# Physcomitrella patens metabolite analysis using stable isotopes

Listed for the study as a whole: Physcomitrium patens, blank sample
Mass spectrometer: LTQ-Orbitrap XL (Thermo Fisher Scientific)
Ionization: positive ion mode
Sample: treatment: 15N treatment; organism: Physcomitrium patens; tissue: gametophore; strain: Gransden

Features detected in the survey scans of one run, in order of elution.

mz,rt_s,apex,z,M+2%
478.113,1709,1.9e5,1,-
186.956,1709,1.4e5,-,-
158.961,1709,1.1e5,-,-
442.257,1709,3.1e4,-,-
442.197,1709,3.1e4,-,-
580.332,1709,3.1e4,1,-
442.274,1709,2.7e4,-,-
442.182,1709,2.5e4,-,-
333.118,1711,2.1e5,1,-
201.039,1711,1.9e5,1,-
335.134,1711,1.5e5,1,-
664.259,1711,1.4e5,2,-
405.048,1711,1.4e5,-,-
127.039,1711,1.4e5,-,-
353.144,1711,1.3e5,1,-
305.123,1711,1.3e5,1,-
421.079,1711,1.2e5,1,-
830.250,1711,1.2e5,1,-
299.112,1711,9.8e4,1,-
293.087,1711,9.3e4,1,-
673.255,1711,7.6e4,1,-
143.034,1711,6.7e4,-,-
275.076,1711,6.6e4,-,-
902.307,1711,6.5e4,1,-
758.193,1711,6.4e4,1,-
463.157,1711,5.9e4,1,-
219.174,1711,5.9e4,1,-
195.101,1711,5.8e4,-,-
407.191,1711,5.5e4,1,-
311.097,1711,5.5e4,-,-
456.244,1711,5.2e4,1,-
1254.446,1711,4.6e4,1,-
211.043,1711,4.5e4,-,-
876.858,1711,4.3e4,-,-
219.050,1711,4.0e4,-,-
110.557,1711,3.9e4,-,-
281.102,1711,3.5e4,-,-
290.087,1711,3.4e4,-,-
444.175,1711,3.4e4,-,-
495.165,1711,3.3e4,1,-
